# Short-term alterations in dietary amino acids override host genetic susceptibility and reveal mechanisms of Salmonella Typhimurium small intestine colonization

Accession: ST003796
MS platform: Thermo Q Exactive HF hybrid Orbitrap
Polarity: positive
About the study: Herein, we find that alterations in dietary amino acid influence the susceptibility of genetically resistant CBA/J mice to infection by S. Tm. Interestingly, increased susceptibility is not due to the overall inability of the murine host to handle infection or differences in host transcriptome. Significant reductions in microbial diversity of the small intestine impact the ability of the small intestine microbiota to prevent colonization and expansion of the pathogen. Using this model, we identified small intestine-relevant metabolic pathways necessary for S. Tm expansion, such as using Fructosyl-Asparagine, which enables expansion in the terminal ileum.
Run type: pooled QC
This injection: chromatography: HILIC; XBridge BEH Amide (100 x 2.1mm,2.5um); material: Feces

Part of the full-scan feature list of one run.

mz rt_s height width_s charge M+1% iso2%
252.144 468 2.3e6 6 - - -
362.156 468 9.5e5 9 - - -
148.060 468 2.2e6 1 - - -
472.769 469 8.1e5 7 2 61 -
206.102 470 9.3e5 8 - - -
201.087 470 8.2e5 1 - - -
390.198 470 5.7e5 6 - - -
614.387 470 5.2e5 5 1 36 -
190.097 470 4.9e5 5 - - -
360.150 471 6.5e5 8 1 13 -
602.278 471 6.7e5 6 - - -
746.071 471 4.9e5 5 - - -
234.087 471 4.5e5 6 1 18 -
326.182 471 1.0e6 7 - - -
515.246 471 6.3e5 5 - - -
365.105 471 6.1e5 20 1 16 -
519.241 471 5.8e5 6 - - -
541.346 471 5.6e5 6 1 28 -
547.272 471 5.3e5 5 1 19 -
688.406 472 1.0e6 6 - - -
746.405 472 6.5e5 4 1 19 -
267.109 472 2.3e6 5 1 13 -
201.087 472 1.8e6 5 1 9 -
293.145 472 4.6e5 4 - - -
219.098 473 1.5e6 5 1 13 -
642.251 473 4.7e5 5 - - -
171.076 473 4.5e5 4 - - -
169.058 473 1.2e6 7 - - -
85.029 473 4.3e5 5 - - -
101.071 473 1.1e6 6 1 7 -
149.058 473 5.5e5 6 - - -
359.265 474 2.4e6 6 - - -
274.140 474 5.3e5 12 - - -
289.150 474 9.9e5 6 - - -
416.287 475 1.9e6 5 - - -
245.132 475 1.1e6 5 1 10 -
446.224 475 5.1e5 6 1 25 -
556.803 475 7.5e5 5 2 53 -
342.156 475 7.2e5 5 1 31 -
595.356 475 4.4e5 5 1 36 -
370.208 475 5.8e5 5 - - -
546.288 475 5.7e5 5 - - -
131.053 476 3.4e6 3 - - -
226.119 476 4.7e5 16 - - -
74.096 476 3.7e6 3 - - -
764.444 476 1.3e6 4 1 24 -
290.134 476 1.0e6 9 - - -
190.119 477 5.1e5 5 - - -
287.117 477 2.9e6 4 1 12 5
763.943 477 1.8e6 4 1 41 -
206.102 477 1.4e6 9 - - -
387.271 477 1.2e6 6 - - -
534.241 477 5.2e5 5 1 26 -
538.264 477 4.4e5 5 - - -
361.198 477 3.7e6 4 1 19 -
229.118 477 3.3e6 8 1 15 -
266.123 477 2.8e6 10 1 13 -
230.114 477 1.6e6 7 - - -
191.103 477 1.6e6 4 - - -
631.377 477 1.2e6 5 1 31 -
672.335 477 1.1e6 10 - - -
459.197 477 8.0e5 4 - - -
622.799 477 7.9e5 4 1 24 -
482.191 477 6.7e5 4 1 22 -
331.234 477 6.3e5 4 - - -
832.919 477 5.0e5 3 1 27 -
431.225 477 5.0e5 6 - - -
572.150 477 4.8e5 5 1 21 -
660.429 477 4.5e5 4 - - -
352.198 477 4.6e5 10 - - -
156.150 478 2.2e6 2 - - -
88.040 478 1.3e6 4 - - -
492.242 478 2.0e6 7 - - -
333.192 478 1.5e6 4 - - -
374.203 478 1.1e6 5 - - -
605.267 478 5.4e5 4 1 27 -
832.417 478 5.1e5 4 - - -
333.177 478 4.4e5 4 - - -
198.124 479 9.7e5 1 - - -
623.300 479 5.6e5 3 - - -
199.083 479 1.6e6 2 1 7 -
104.107 479 1.5e6 2 - - -
200.103 479 8.7e5 4 - - -
258.117 479 8.1e5 4 - - -
486.221 479 7.6e5 3 1 22 -
247.058 479 5.1e5 4 - - -
292.150 479 4.3e5 6 - - -
396.185 479 4.2e5 5 - - -
314.109 479 1.3e6 5 1 14 -
492.743 479 9.4e5 8 - - -
303.145 479 8.1e5 5 - - -
118.086 480 8.8e5 37 - - -
184.073 480 5.6e5 5 - - -
167.118 480 5.4e5 6 - - -
515.213 480 1.3e6 4 1 23 -
515.247 480 9.1e5 4 1 26 -
360.188 480 5.2e5 7 1 19 -
280.092 480 2.3e6 5 1 10 -
219.098 480 1.2e6 5 - - -
368.229 480 9.5e5 6 1 21 -
154.134 481 1.6e6 2 - - -
591.350 481 9.5e5 5 1 33 -
543.243 481 8.3e5 5 1 22 -
259.107 481 6.0e5 5 - - -
733.905 481 4.5e5 5 - - -
199.127 481 2.4e6 2 - - -
252.171 481 5.5e5 6 1 21 -
356.181 482 9.3e5 5 1 16 -
430.302 482 4.4e5 6 1 28 -
154.134 482 2.7e6 1 - - -
398.203 482 4.7e5 7 - - -
184.108 482 4.3e5 5 - - -
87.056 482 1.2e6 2 - - -
564.213 482 4.3e5 8 1 20 -
189.087 482 5.2e5 6 - - -
294.181 483 3.1e6 5 1 16 -
87.056 483 1.5e6 4 - - -
357.249 483 1.0e6 29 - - -
490.192 483 4.5e5 14 - - -
199.127 484 2.7e6 4 1 4 -
95.061 484 1.8e6 2 - - -
116.034 484 9.3e5 5 - - -
859.412 484 5.3e5 5 2 99 -
359.240 484 1.1e6 6 1 16 -
155.043 484 9.1e5 5 - - -
322.187 485 2.9e6 5 1 16 -
515.355 485 5.9e5 5 1 29 -
320.145 485 5.9e5 11 1 19 -
286.140 485 3.6e6 7 1 14 -
359.265 485 1.7e6 7 1 22 -
361.172 486 1.6e6 6 1 14 -
362.186 486 7.9e5 4 1 14 -
231.145 487 1.2e6 6 1 12 -
345.224 487 6.8e5 6 1 16 -
182.093 487 2.5e6 6 1 9 -
177.087 487 2.4e6 5 - - -
411.235 487 1.0e6 5 1 19 -
83.061 487 8.2e5 6 - - -
113.090 487 1.8e6 6 - - -
340.198 487 7.9e5 5 1 18 -
269.161 488 2.1e6 5 1 13 -
96.064 488 5.3e5 5 - - -
654.300 488 4.3e5 5 - - -
398.240 489 2.9e6 6 2 44 -
795.472 489 1.3e6 6 - - -
304.150 489 9.0e5 6 1 13 -
226.080 489 5.9e5 5 - - -
333.192 489 1.2e6 5 1 19 -
796.475 490 5.3e5 6 - - -
343.198 490 5.3e5 5 1 18 -
393.286 490 5.0e5 6 1 21 -
204.098 490 2.3e6 5 1 8 -
319.140 490 2.5e6 5 - - -
402.198 491 5.5e5 5 1 22 -
159.077 492 3.6e6 5 1 7 -
326.182 492 1.5e6 7 1 16 -
221.113 492 1.2e6 5 1 10 -
462.219 492 5.5e5 8 1 20 -
508.262 492 5.7e5 5 - - -
293.189 492 6.7e5 5 - - -
198.085 492 5.6e5 4 - - -
501.339 492 5.1e5 6 1 23 -
585.372 492 1.2e6 6 - - -
322.143 493 1.0e6 7 - - -
692.372 494 6.9e5 7 1 33 -
473.308 494 8.9e5 5 1 18 -
334.161 494 8.0e5 6 - - -
162.076 494 3.5e6 7 - - -
494.812 494 4.5e5 4 - - -
229.130 495 2.8e6 7 1 10 -
260.197 495 3.5e6 6 1 13 -
405.198 495 2.1e6 5 - - -
509.272 495 8.0e5 5 1 28 -
319.161 495 6.7e5 7 - - -
501.194 495 6.4e5 4 1 19 -
735.253 495 5.7e5 4 1 37 -
642.351 495 4.8e5 5 - - -
465.208 495 4.6e5 5 1 22 -
276.119 496 1.1e6 19 - - -
345.177 496 5.6e5 7 - - -
195.086 496 1.2e6 4 - - -
357.139 496 9.1e5 5 1 15 -
379.121 496 2.7e6 6 - - -
374.166 496 2.3e6 5 - - -
274.212 496 3.4e6 5 1 16 -
179.103 496 6.1e5 5 - - -
263.124 497 4.2e5 8 - - -
536.219 497 2.2e6 4 1 22 6
709.351 497 8.2e5 6 - - -
385.256 497 8.1e5 28 - - -
109.028 497 5.6e5 6 - - -
460.313 497 5.1e5 6 1 22 -
721.237 497 5.1e5 5 1 31 -
144.618 497 1.5e6 5 - - -
288.228 497 2.0e6 5 1 15 -
522.203 497 1.8e6 5 1 21 -
310.095 497 1.2e6 5 1 12 -
663.863 497 6.4e5 4 2 64 -
365.174 497 4.7e5 6 - - -
545.304 498 1.6e6 4 1 25 -
202.069 498 1.0e6 6 1 9 -
389.251 498 7.4e5 5 1 17 -
678.382 498 6.5e5 6 - - -
302.171 498 5.7e5 5 - - -
359.240 498 3.0e6 5 1 17 -
216.063 498 3.0e6 4 - - -
144.066 498 1.8e6 6 1 7 -
145.050 498 1.7e6 6 1 8 -
97.029 498 1.4e6 6 1 7 -
127.039 498 1.0e6 6 - - -
446.297 498 7.0e5 5 1 22 -
488.308 498 6.0e5 5 1 31 -
85.029 498 1.9e6 6 1 6 -
238.155 499 7.4e5 5 1 16 -
532.288 499 2.7e6 4 1 26 -
414.271 499 7.1e5 8 1 30 -
317.218 500 3.1e6 4 1 16 -
345.224 500 2.2e6 5 1 14 -
516.314 500 8.8e5 4 1 24 -
416.287 500 5.0e5 5 - - -
434.240 500 4.9e5 4 1 27 -
540.314 500 4.4e5 4 - - -
612.856 500 3.6e6 4 2 63 -
501.314 500 5.6e5 4 - - -
617.362 500 5.1e5 4 1 29 -
375.187 500 5.6e5 7 - - -
155.093 500 1.9e6 5 1 7 -
110.071 500 5.1e5 6 - - -
301.151 500 4.4e5 9 - - -
545.329 500 4.3e5 5 1 24 -
219.134 501 2.0e6 5 1 9 -
304.100 501 7.2e5 18 - - -
445.782 501 6.8e5 6 2 41 -
456.207 501 4.5e5 21 - - -
402.271 501 5.4e5 8 - - -
388.255 501 4.6e5 15 1 14 -
177.087 502 1.5e6 7 - - -
453.245 502 7.4e5 12 - - -
383.204 502 7.1e5 11 1 18 -
474.292 502 6.3e5 6 1 26 -
541.156 502 4.9e5 6 - - -
454.275 502 4.3e5 5 2 43 -
306.129 502 5.7e5 5 1 12 -
410.165 502 4.3e5 5 - - -
388.182 503 7.2e5 5 - - -
205.082 503 1.9e6 6 1 7 -
732.338 503 2.1e6 6 1 36 -
249.108 504 2.0e6 5 1 13 -
131.129 504 1.9e6 3 1 7 -
340.198 504 1.5e6 6 - - -
231.098 504 2.5e6 6 1 12 -
732.839 504 1.6e6 6 - - -
708.878 504 9.3e5 5 2 74 -
908.447 504 7.2e5 8 1 45 15
371.240 504 5.5e5 8 1 24 -
347.156 504 1.1e6 9 1 17 -
137.610 504 5.7e5 5 - - -
277.103 505 2.3e6 6 1 10 -
564.332 505 4.9e5 3 2 62 -
187.144 505 1.8e6 5 1 12 -
259.092 506 4.4e5 10 - - -
365.105 506 1.6e6 8 - - -
397.219 506 7.3e5 6 1 25 -
354.213 506 1.0e6 5 - - -
342.139 506 4.5e5 6 - - -
365.239 507 6.4e5 4 1 17 -
707.221 507 6.4e5 5 1 34 -
243.170 507 1.9e6 5 - - -
325.113 507 1.2e6 5 1 15 -
400.771 507 6.2e5 5 2 53 -
218.114 507 3.2e6 5 1 10 -
88.040 507 2.5e6 1 - - -
152.124 507 2.1e6 6 2 13 -
116.034 507 1.4e6 1 - - -
403.193 507 8.6e5 4 1 21 -
152.628 507 7.5e5 6 - - -
515.330 507 6.5e5 5 1 30 -
403.230 507 6.2e5 5 - - -
333.140 507 5.2e5 7 - - -
310.095 508 8.5e5 5 - - -
473.308 508 6.2e5 5 1 30 -
558.361 508 1.1e6 5 1 25 -
721.237 508 7.5e5 4 1 31 -
317.145 508 7.2e5 6 - - -
284.122 508 7.0e5 8 - - -
589.355 508 6.6e5 4 1 28 -
374.239 509 1.8e6 5 1 18 -
361.244 509 1.8e6 5 1 20 -
374.166 509 1.8e6 5 1 16 -
560.864 509 1.1e6 5 - - -
151.630 509 6.6e5 3 - - -
235.092 509 4.5e5 4 - - -
434.188 509 4.3e5 5 - - -
898.464 509 4.3e5 2 1 71 -
278.135 509 7.6e5 6 - - -
195.086 509 7.2e5 6 - - -
600.371 509 7.1e5 4 - - -
318.130 509 5.5e5 11 - - -
373.172 509 5.0e5 19 - - -
357.139 509 4.9e5 5 - - -
331.234 509 2.4e6 5 - - -
265.111 509 1.1e6 9 - - -
187.071 509 9.6e5 9 - - -
230.114 509 4.7e5 4 - - -
375.235 509 4.4e5 6 - - -
735.253 509 6.1e5 4 1 30 -
184.108 510 5.8e5 5 - - -
536.219 510 4.3e5 4 1 27 -
116.034 510 3.6e6 5 1 5 -
379.121 510 1.2e6 6 - - -
287.135 510 9.1e5 5 - - -
186.087 510 7.6e5 4 - - -
561.365 510 5.6e5 6 2 41 -
332.237 510 4.3e5 5 - - -
898.798 510 4.3e5 4 - - -
204.098 510 2.9e6 4 1 9 -
428.287 510 6.1e5 11 - - -
480.282 510 5.1e5 4 3 90 -
246.097 510 1.2e6 9 - - -
715.409 510 7.6e5 5 1 49 -
74.024 511 2.2e6 6 - - -
987.483 511 1.8e6 6 2 97 -
356.193 511 8.4e5 8 - - -
319.161 511 5.3e5 7 - - -
641.367 511 7.9e5 4 2 67 -
363.187 511 7.6e5 5 - - -
348.140 511 1.1e6 5 1 14 -
361.171 511 4.2e5 12 - - -
253.111 511 8.1e5 15 - - -
235.101 511 6.3e5 14 - - -
351.158 511 4.6e5 8 1 26 -
317.218 512 2.4e6 8 1 16 -
345.249 512 2.2e6 5 1 19 -
329.157 512 1.0e6 5 - - -
238.038 512 5.7e5 5 - - -
575.280 512 4.8e5 4 2 58 -
322.161 512 5.0e5 4 - - -
277.122 512 4.5e5 5 - - -
400.240 512 3.7e6 5 3 61 -
417.245 512 2.0e6 5 1 19 -
312.166 512 4.4e5 9 1 19 -
446.297 512 4.3e5 5 - - -
389.250 513 5.9e5 5 1 19 -
488.283 513 4.5e5 4 1 26 -
630.382 513 4.5e5 5 - - -
345.224 513 8.5e5 4 - - -
520.839 514 5.6e5 4 - - -
446.152 514 4.8e5 5 1 18 -
383.204 514 4.7e5 6 1 23 -
144.618 514 2.9e6 6 - - -
261.200 514 1.3e6 5 - - -
458.297 514 4.5e5 10 - - -
384.188 515 1.5e6 6 1 19 -
343.172 515 8.1e5 6 1 15 -
571.320 515 6.9e5 6 1 26 -
343.234 515 5.7e5 10 - - -
305.145 515 4.4e5 6 - - -
306.159 515 9.7e5 5 1 13 -
475.241 515 8.5e5 4 1 21 -
145.119 515 5.1e5 5 - - -
163.071 515 1.1e6 4 1 7 -
319.150 515 6.4e5 5 1 16 -
288.228 516 2.7e6 6 1 14 -
278.153 516 9.4e5 5 - - -
439.224 516 2.8e6 5 2 46 -
462.219 516 1.0e6 6 1 18 -
877.441 517 1.6e6 6 1 46 11
585.330 517 7.8e5 5 2 77 -
802.467 517 7.4e5 5 - - -
517.311 517 5.7e5 6 - - -
401.737 517 9.7e5 5 2 38 -
434.187 517 4.4e5 5 - - -
207.098 517 2.1e6 5 - - -
446.261 517 7.0e5 5 - - -
331.161 517 6.1e5 9 - - -
797.687 518 2.1e6 5 3 156 -
346.172 518 6.1e5 5 1 21 -
408.224 518 1.9e6 5 1 20 -
473.283 518 1.5e6 5 1 19 -
225.123 518 3.0e6 6 - - -
347.229 518 1.5e6 5 1 17 -
854.404 518 4.9e5 5 1 46 15
206.152 518 2.2e6 8 - - -
170.092 519 8.4e5 8 - - -
174.076 519 2.1e6 5 1 9 -
216.147 519 7.2e5 4 - - -
255.134 519 5.4e5 7 1 17 -
451.230 519 4.3e5 5 - - -
206.654 520 5.3e5 7 - - -
86.097 520 3.1e6 5 1 6 -
389.239 520 1.3e6 5 - - -
235.093 520 1.0e6 4 1 9 -
334.124 520 6.7e5 7 - - -
617.362 520 7.4e5 4 1 26 -
599.291 520 5.5e5 6 2 70 -
103.123 520 1.5e6 4 1 5 -
418.266 520 6.1e5 6 1 21 -
234.108 521 2.5e6 5 1 8 -
332.156 521 1.4e6 5 - - -
248.124 521 1.4e6 5 1 10 -
